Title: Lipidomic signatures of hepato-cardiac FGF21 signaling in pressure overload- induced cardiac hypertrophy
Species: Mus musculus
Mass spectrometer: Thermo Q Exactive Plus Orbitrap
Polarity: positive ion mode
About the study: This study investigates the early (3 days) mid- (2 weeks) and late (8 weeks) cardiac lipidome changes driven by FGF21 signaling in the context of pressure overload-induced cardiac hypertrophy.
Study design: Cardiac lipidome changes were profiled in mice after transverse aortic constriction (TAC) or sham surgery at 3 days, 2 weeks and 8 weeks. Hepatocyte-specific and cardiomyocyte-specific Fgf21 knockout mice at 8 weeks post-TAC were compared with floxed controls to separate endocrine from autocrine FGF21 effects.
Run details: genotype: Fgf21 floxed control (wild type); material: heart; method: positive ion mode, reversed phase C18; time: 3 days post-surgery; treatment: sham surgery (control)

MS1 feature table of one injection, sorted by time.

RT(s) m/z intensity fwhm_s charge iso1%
284 849.6112 7.3e4 7 - -
284 479.3698 7.2e4 4 - -
284 746.5122 7.1e4 7 - -
285 429.3720 1.3e6 5 1 31
285 376.3125 1.3e6 6 2 49
286 862.6070 1.2e5 9 1 59
287 854.5690 1.7e6 7 1 55
287 826.5353 4.9e5 8 1 48
287 850.5740 3.4e5 8 1 56
287 697.5250 1.9e5 6 1 36
287 876.5513 1.0e5 7 1 47
287 808.5849 8.3e4 12 1 59
288 675.5436 1.8e6 7 1 37
288 772.5485 1.0e5 6 1 44
288 422.2743 8.1e4 49 - -
288 536.4883 8.0e4 4 - -
290 623.4632 1.4e6 7 2 78
290 623.5032 1.2e6 5 1 45
290 415.9770 6.3e5 7 3 76
290 790.5376 5.7e5 8 1 52
290 905.5141 4.2e5 5 1 47
290 883.5322 3.5e5 5 1 50
290 1245.9181 2.9e5 6 1 75
290 928.5900 1.9e5 5 1 45
290 707.5563 1.8e5 5 1 54
290 927.4968 1.1e5 5 1 47
290 942.6062 8.2e4 4 - -
290 830.5692 8.6e5 9 1 53
292 800.5194 1.4e6 8 1 45
292 836.5907 3.4e5 7 1 51
292 788.5427 1.7e5 8 1 40
292 885.4975 1.3e5 9 1 48
292 816.4941 1.1e5 8 1 58
293 762.5436 2.3e5 9 1 48
293 599.5031 1.7e5 8 1 46
295 390.2482 1.1e5 206 - -
297 678.5067 1.8e5 9 1 41
297 430.6525 1.2e6 7 3 83
297 812.5583 7.9e5 9 1 51
297 802.5362 5.6e5 6 1 46
297 649.5187 2.6e5 6 1 46
297 926.5746 2.2e5 6 1 54
297 931.5298 9.3e4 5 - -
297 909.5483 7.7e4 5 - -
297 834.6007 7.4e4 128 - -
298 1289.9439 6.6e5 7 1 81
298 468.4040 3.9e5 6 1 28
298 323.2409 1.1e5 6 - -
298 323.4918 8.6e4 6 - -
299 858.5038 2.9e5 5 1 55
299 838.6077 1.5e5 7 1 49
299 880.4858 7.6e4 5 - -
300 723.5407 7.3e5 7 1 40
300 766.5380 1.8e5 10 1 48
300 822.5627 1.7e5 10 1 56
300 806.5125 1.6e5 7 1 56
301 448.4352 2.6e5 5 1 30
301 774.5069 2.0e5 7 1 49
301 337.2727 1.9e5 9 - -
301 518.5138 7.8e4 4 - -
301 773.5329 7.3e4 7 - -
302 876.5537 1.1e6 12 1 54
302 339.2885 2.1e5 9 1 26
302 790.5595 1.3e5 7 1 35
302 826.5942 7.7e4 11 1 51
303 912.6214 4.4e5 7 1 60
303 705.5536 3.8e5 7 1 48
303 870.5988 1.9e5 8 1 63
303 892.5245 1.2e5 7 1 62
303 961.5282 8.6e4 7 1 45
303 712.5268 1.2e5 10 1 51
303 784.4884 8.6e4 7 1 43
304 762.5068 7.9e5 7 1 46
304 812.5221 6.9e5 7 1 58
304 834.5037 8.0e4 5 - -
305 808.5121 2.5e5 14 1 51
305 818.5308 1.1e5 9 1 63
306 911.5123 1.6e5 15 1 49
306 884.4930 7.1e4 12 - -
306 814.5737 6.6e5 10 1 47
306 748.4902 7.8e4 4 - -
306 808.5271 7.1e4 4 - -
307 842.5089 2.1e5 14 1 62
307 788.5238 1.7e5 8 1 49
308 599.5033 1.9e6 6 1 44
308 862.6061 1.1e6 12 1 51
308 881.5682 5.9e5 7 1 31
308 859.5328 4.5e5 6 1 52
308 904.5901 1.9e5 5 1 59
308 195.1223 1.7e5 19 - -
308 498.4147 1.1e5 5 - -
308 848.5924 1.0e5 9 1 53
308 383.3300 9.8e4 6 - -
308 894.5212 9.5e4 14 - -
308 937.6626 8.3e4 11 1 51
309 864.5892 1.5e6 10 1 61
309 881.5158 3.7e5 6 1 53
309 938.6374 2.7e5 7 1 58
309 728.5222 1.9e5 9 1 45
309 918.6058 9.8e4 5 - -
309 796.5499 8.2e4 8 - -
309 903.4956 8.1e4 5 - -
310 736.4913 1.8e6 7 1 46
310 758.4733 1.5e5 7 1 55
310 737.5790 8.2e4 6 - -
311 554.3956 4.1e5 14 - -
312 872.5786 5.3e5 8 1 57
312 834.5265 3.2e5 16 - -
312 1106.7820 1.6e5 6 1 85
312 776.5211 1.3e5 5 - -
312 436.7927 1.0e5 5 2 60
312 817.4991 9.3e4 4 - -
313 704.5224 3.3e5 15 - -
313 907.5283 1.5e5 4 1 46
314 818.5704 3.6e5 10 1 63
314 742.5376 1.2e5 10 - -
314 795.5169 1.0e5 5 - -
314 645.4754 1.2e6 7 2 83
314 430.6521 4.7e5 7 3 105
314 623.5026 4.1e5 9 1 42
314 852.5294 4.1e5 20 - -
314 812.5425 4.0e5 9 - -
314 846.5955 3.9e5 5 1 59
314 890.6261 3.8e5 4 - -
314 874.6056 3.2e5 4 - -
314 768.5511 2.9e5 10 1 40
314 738.5423 2.9e5 6 1 54
314 869.5268 2.6e5 4 - -
314 1289.9431 2.4e5 6 - -
314 889.6029 2.2e5 4 - -
316 800.5582 4.7e5 9 - -
316 738.5087 4.5e5 6 1 44
317 207.7647 1.0e6 4 - -
317 788.5557 4.2e5 8 1 57
317 850.5920 2.8e5 14 - -
317 1273.8081 2.2e5 11 2 200
317 542.5652 1.4e5 51 - -
317 731.5397 9.8e4 4 - -
318 902.5730 1.4e6 7 1 49
318 885.5451 5.9e5 7 1 63
318 835.5273 3.2e5 9 - -
318 831.3438 2.9e5 10 - -
318 765.5271 2.4e5 4 - -
318 207.5143 1.8e5 6 - -
318 208.0161 1.6e5 5 - -
319 495.8883 1.2e6 8 2 46
319 575.5019 1.2e6 6 1 47
319 553.8939 6.9e5 14 1 35
319 850.0393 3.7e5 11 - -
319 829.7800 3.4e5 6 - -
319 836.5332 3.1e5 8 - -
319 829.5753 2.6e5 5 - -
319 434.7607 1.6e5 11 - -
320 808.5866 8.6e5 7 1 52
320 419.3125 7.3e5 7 2 47
320 834.5594 5.1e5 8 - -
320 1256.8402 2.0e5 4 2 86
320 330.9277 1.6e5 9 3 84
320 197.2008 9.2e4 16 - -
321 207.7629 4.6e5 4 - -
321 990.7708 2.2e5 9 - -
321 837.6136 6.7e5 7 1 48
321 859.0275 2.4e5 6 - -
322 869.5267 3.3e5 12 - -
322 1274.8100 2.7e5 11 - -
322 742.5389 1.4e5 9 - -
322 651.5345 1.2e5 4 - -
322 549.4867 9.3e4 11 - -
323 853.0463 2.5e5 8 - -
323 1267.3306 2.4e5 13 2 165
323 742.5357 1.5e5 8 - -
323 774.5060 1.3e5 5 - -
323 785.4887 1.3e5 4 - -
323 1308.3026 1.1e5 4 - -
323 1264.8231 1.0e5 4 2 133
323 774.5436 9.0e4 7 - -
323 649.5180 9.0e4 7 - -
324 762.5421 6.3e5 8 1 48
324 933.4951 1.5e5 7 1 60
324 329.0043 1.0e5 16 - -
324 822.5621 8.7e4 4 - -
324 868.5044 8.3e4 8 - -
324 1302.7870 7.7e4 7 2 109
325 888.5992 4.0e5 18 1 52
325 874.6061 3.0e5 16 - -
325 853.5324 2.1e5 11 - -
325 752.5185 1.7e5 10 - -
325 227.2112 8.7e4 51 - -
325 876.6107 7.8e4 6 - -
325 165.0907 7.4e4 52 - -
325 500.3702 7.1e4 49 - -
326 868.5215 5.4e5 20 - -
326 920.5380 1.8e5 11 1 54
326 156.1380 9.3e4 53 - -
327 838.5344 7.6e5 7 1 54
327 826.5378 3.2e5 10 1 45
327 862.6033 2.2e5 8 1 42
327 963.6797 1.5e5 12 1 70
327 195.1223 1.5e5 10 - -
327 842.5075 8.3e4 7 - -
328 345.6031 2.9e5 7 3 64
328 937.5270 1.7e5 10 1 51
328 714.5426 1.4e5 19 - -
328 425.4900 8.3e4 48 - -
329 169.1696 1.6e6 60 1 12
329 601.5183 9.7e5 7 1 41
329 1034.7962 7.7e5 7 1 70
329 878.5724 5.4e5 8 1 45
329 861.5455 2.5e5 7 1 52
329 790.5758 2.2e5 9 - -
329 424.3622 1.6e5 19 - -
329 883.5304 1.5e5 7 1 47
329 1034.7691 1.0e5 4 1 62
330 711.5408 4.0e5 7 1 40
330 388.2531 1.4e5 53 - -
330 820.5283 1.4e5 7 1 46
330 637.5179 9.7e4 6 - -
330 366.2477 7.4e4 13 - -
330 788.6179 7.2e4 7 - -
331 791.5440 1.4e5 6 - -
331 810.5267 8.9e4 12 1 62
332 721.5853 6.9e5 9 1 41
332 881.6009 3.6e5 6 - -
332 820.5850 3.4e5 10 - -
332 167.1176 1.4e5 55 - -
332 712.4902 8.1e4 5 - -
332 388.2110 7.4e4 50 - -
333 814.5354 1.7e6 6 1 51
333 839.5529 1.0e6 11 1 51
333 909.6312 7.5e5 8 1 51
333 923.6472 5.0e5 8 1 62
333 822.5268 4.1e5 16 - -
333 764.5390 2.4e5 5 1 56
333 844.5065 2.3e5 7 1 47
333 840.5863 2.3e5 13 1 66
333 778.5545 1.4e5 5 1 62
333 895.6164 1.4e5 6 - -
333 909.6086 1.0e5 10 1 55
333 740.5587 9.8e4 6 1 66
333 694.4593 9.6e4 11 - -
333 772.5479 8.1e4 13 - -
333 716.5217 7.5e4 13 - -
333 899.5118 7.2e4 4 - -
334 623.5029 9.0e5 12 1 44
334 850.6051 8.1e5 8 1 51
334 867.5845 6.7e5 9 1 60
334 599.5027 2.5e5 8 1 43
334 582.5451 2.1e5 6 1 42
334 867.5658 1.3e5 7 1 56
334 406.2790 8.5e4 15 - -
334 677.4329 7.4e4 5 - -
335 834.5990 9.2e5 9 1 56
335 816.5539 6.5e5 8 1 62
335 582.4725 1.2e5 6 - -
335 832.4859 1.1e5 4 - -
335 1227.7559 1.1e5 7 1 60
335 1249.7367 9.2e4 6 - -
336 385.3456 2.0e5 6 - -
336 823.5313 1.8e5 15 - -
336 195.1223 1.6e5 7 - -
336 838.5989 8.2e4 12 - -
337 810.5023 1.7e6 11 1 56
337 882.6010 1.0e6 8 1 55
337 906.5994 7.8e5 9 1 59
337 848.5779 3.6e5 10 1 57
337 814.6055 1.7e5 18 - -
337 906.5768 1.3e5 8 1 42
337 445.3666 1.3e5 6 - -
337 845.4385 9.7e4 6 - -
337 516.3315 7.9e4 17 - -
337 612.5561 7.7e4 7 - -
338 791.5132 5.8e5 4 - -
338 880.5629 2.9e5 7 1 49
338 776.5595 2.8e5 9 1 57
338 826.4768 1.8e5 10 1 53
338 875.6067 1.8e5 20 1 48
338 727.5758 1.0e5 7 - -
338 267.1584 9.1e4 20 - -
338 179.1063 7.8e4 53 - -
338 344.2422 7.5e4 50 - -
339 889.6414 5.2e5 7 - -
339 758.5121 4.2e5 6 1 56
339 766.5385 4.2e5 7 1 42
339 692.5218 3.7e5 7 1 45
339 902.5733 1.8e5 8 1 59
339 896.6151 1.3e5 10 - -
339 861.6096 1.2e5 6 - -
339 836.5413 1.1e5 14 - -
339 814.5559 1.1e5 5 - -
339 846.5738 1.1e5 5 - -
339 885.5466 8.6e4 7 - -
339 330.2631 8.0e4 48 - -
339 350.2164 7.7e4 17 - -
339 647.5027 1.7e6 7 1 43
339 875.6258 1.0e6 7 1 59
339 625.5188 4.3e5 7 1 39
339 812.5064 2.8e5 11 - -
339 798.5638 2.8e5 8 1 47
339 704.5211 1.6e5 8 - -
339 199.3666 1.4e5 4 - -
339 228.1953 1.2e5 53 - -
339 458.4711 1.1e5 53 - -
339 286.3096 9.7e4 50 - -
339 400.2532 9.5e4 24 - -
339 199.4898 8.5e4 4 - -
339 197.2552 8.5e4 5 - -
339 336.2007 7.7e4 19 - -
339 789.2445 7.3e4 5 - -
339 170.0961 7.3e4 49 - -
341 184.0729 1.6e6 6 - -
341 864.6209 1.1e6 14 1 55
341 865.5687 8.2e5 8 1 55
341 649.5191 6.6e5 8 1 45
341 768.5544 4.6e5 8 - -
341 784.5854 2.7e5 6 1 43
341 759.5794 1.4e5 7 - -
341 440.3573 1.3e5 54 - -
341 649.4739 1.0e5 5 - -
341 355.2831 9.3e4 31 - -
341 939.6776 9.1e4 8 - -
341 394.3518 8.7e4 50 - -
341 452.3936 8.4e4 49 - -
341 199.3645 8.1e4 6 - -
341 282.2783 8.1e4 48 - -
341 422.2739 7.9e4 47 - -
341 290.1589 7.4e4 25 - -
342 746.5119 4.2e5 7 - -
342 848.5420 2.9e5 7 1 50
342 647.4773 2.2e5 7 - -
342 864.6012 2.0e5 8 1 31
342 572.4361 1.6e5 52 - -
342 404.4088 1.5e5 4 - -
342 914.6367 1.4e5 12 1 52
342 865.5477 1.4e5 7 - -
342 168.1016 8.6e4 48 - -
343 828.5503 1.6e6 10 1 50
343 738.5065 1.4e6 8 1 47
343 765.0518 2.9e5 9 1 48
343 844.5235 1.7e5 11 1 67
344 821.5857 4.5e5 7 1 31
344 510.3696 3.8e5 9 3 97
344 715.5744 3.3e5 9 1 43
344 935.6463 2.1e5 13 1 63
344 805.5391 1.4e5 4 - -
344 850.2489 1.3e5 5 1 79
344 766.5737 9.4e4 11 - -
344 170.1172 8.1e4 27 - -
344 767.5757 7.8e4 11 - -
345 838.6050 3.9e5 12 1 53
345 893.5997 2.6e5 13 1 80
345 949.6621 1.8e5 11 1 52
345 732.4961 9.5e4 6 - -
345 316.2110 8.3e4 46 - -
345 372.2219 7.9e4 50 - -
346 802.5362 5.0e5 16 1 47
346 907.6176 1.4e5 9 1 64
346 829.5369 8.6e4 10 - -
346 772.5281 7.3e4 7 - -
346 374.3409 7.2e4 48 - -
347 762.5068 1.8e6 8 1 51
347 747.5169 9.8e5 9 1 43
347 824.5781 2.3e5 9 1 56
347 741.5506 1.3e5 9 1 54
347 688.4905 8.8e4 8 - -
347 337.2727 8.7e4 16 - -
347 682.5403 7.4e4 38 - -
348 854.5656 9.4e5 8 1 44
348 769.4990 5.9e5 9 1 47
348 890.6372 5.6e5 8 1 57
348 792.5749 5.4e5 7 1 41
348 734.5781 3.1e5 6 1 53
348 426.3205 1.6e5 8 - -
348 572.5244 1.2e5 6 - -
348 208.1328 8.9e4 36 - -
348 784.4893 7.9e4 6 - -
348 791.4802 7.4e4 6 - -
349 720.4962 1.1e6 9 1 44
349 848.6361 2.1e5 7 1 45
349 738.5425 1.9e5 9 1 53
349 834.6203 1.6e5 5 1 54
349 392.2633 9.5e4 51 - -
349 817.5937 9.2e4 6 - -
349 172.1521 9.2e4 50 - -
349 870.5413 8.1e4 7 1 75
351 164.1431 4.4e5 63 - -
351 1034.7963 4.1e5 8 1 68
351 877.6248 2.5e5 10 1 31
351 862.6052 8.7e4 10 - -
351 752.5589 7.8e4 21 - -
351 517.9019 1.1e6 8 2 66
351 846.5987 7.9e5 8 1 52
351 840.5493 6.5e5 10 1 56
351 345.6032 9.0e4 8 3 94
351 362.2527 9.0e4 27 - -
351 774.5639 8.5e4 9 - -
353 890.5743 2.3e5 7 1 45
353 195.1223 1.8e5 16 - -
353 158.1536 1.4e5 54 - -
353 856.5253 7.6e4 8 - -
354 613.5184 3.6e5 7 1 37
